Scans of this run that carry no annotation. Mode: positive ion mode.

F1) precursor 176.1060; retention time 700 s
| m/z | rel. int. |
|---|---|
| 82.053 | 5 |
| 93.045 | 4 |
| 94.053 | 14 |
| 95.061 | 3 |
| 108.069 | 4 |
| 109.040 | 2 |
| 134.072 | 42 |
| 135.079 | 100 |
| 153.090 | 4 |
| 176.106 | 42 |

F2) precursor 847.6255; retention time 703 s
| m/z | rel. int. |
|---|---|
| 81.071 | 5 |
| 93.070 | 4 |
| 95.086 | 3 |
| 102.965 | 3 |
| 109.102 | 5 |
| 110.105 | 4 |
| 223.749 | 3 |
| 353.230 | 10 |
| 517.386 | 4 |
| 563.354 | 11 |
| 675.512 | 8 |
| 847.624 | 100 |

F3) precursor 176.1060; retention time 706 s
| m/z | rel. int. |
|---|---|
| 82.053 | 6 |
| 93.045 | 4 |
| 94.053 | 14 |
| 95.061 | 3 |
| 108.069 | 4 |
| 109.040 | 3 |
| 134.072 | 43 |
| 135.079 | 100 |
| 153.090 | 4 |
| 176.106 | 41 |

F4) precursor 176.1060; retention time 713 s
| m/z | rel. int. |
|---|---|
| 82.053 | 5 |
| 93.045 | 4 |
| 94.053 | 14 |
| 95.061 | 3 |
| 108.069 | 4 |
| 109.040 | 3 |
| 134.072 | 45 |
| 135.079 | 100 |
| 153.090 | 4 |
| 176.106 | 41 |

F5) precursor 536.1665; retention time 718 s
| m/z | rel. int. |
|---|---|
| 91.058 | 10 |
| 149.045 | 13 |
| 167.056 | 28 |
| 221.085 | 2 |
| 223.064 | 4 |
| 225.043 | 5 |
| 239.095 | 8 |
| 281.051 | 11 |
| 283.031 | 6 |
| 299.062 | 100 |
| 344.977 | 16 |
| 359.029 | 9 |
| 415.037 | 14 |
| 503.108 | 5 |

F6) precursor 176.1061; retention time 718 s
| m/z | rel. int. |
|---|---|
| 82.053 | 6 |
| 93.045 | 5 |
| 94.053 | 15 |
| 95.061 | 4 |
| 108.069 | 4 |
| 109.040 | 2 |
| 134.072 | 45 |
| 135.079 | 100 |
| 136.075 | 2 |
| 153.090 | 4 |
| 176.106 | 40 |

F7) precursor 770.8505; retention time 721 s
| m/z | rel. int. |
|---|---|
| 90.977 | 35 |
| 158.964 | 52 |
| 226.952 | 100 |
| 294.941 | 6 |
| 362.927 | 23 |
| 430.914 | 11 |

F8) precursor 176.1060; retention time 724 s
| m/z | rel. int. |
|---|---|
| 82.053 | 5 |
| 93.045 | 4 |
| 94.053 | 14 |
| 95.061 | 3 |
| 108.069 | 4 |
| 109.040 | 2 |
| 134.072 | 44 |
| 135.079 | 100 |
| 153.090 | 4 |
| 176.106 | 41 |

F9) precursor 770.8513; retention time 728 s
| m/z | rel. int. |
|---|---|
| 90.977 | 34 |
| 158.964 | 51 |
| 226.952 | 100 |
| 294.939 | 7 |
| 362.926 | 23 |
| 430.914 | 9 |

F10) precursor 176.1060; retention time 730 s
| m/z | rel. int. |
|---|---|
| 82.053 | 6 |
| 93.045 | 4 |
| 94.053 | 15 |
| 95.061 | 4 |
| 108.069 | 4 |
| 109.040 | 3 |
| 134.071 | 44 |
| 135.079 | 100 |
| 153.090 | 3 |
| 176.106 | 42 |

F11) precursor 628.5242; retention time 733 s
| m/z | rel. int. |
|---|---|
| 81.071 | 5 |
| 95.087 | 4 |
| 109.102 | 10 |
| 127.112 | 5 |
| 355.248 | 18 |
| 411.363 | 100 |
| 439.379 | 9 |
| 467.377 | 7 |

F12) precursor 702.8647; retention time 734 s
| m/z | rel. int. |
|---|---|
| 90.977 | 38 |
| 158.964 | 58 |
| 226.952 | 100 |
| 294.939 | 6 |
| 362.927 | 21 |
| 430.915 | 5 |

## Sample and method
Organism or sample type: Mus musculus
Acquired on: Q Exactive
Extract: methanol-water (4:1)
Material: feces
Health: healthy
Method: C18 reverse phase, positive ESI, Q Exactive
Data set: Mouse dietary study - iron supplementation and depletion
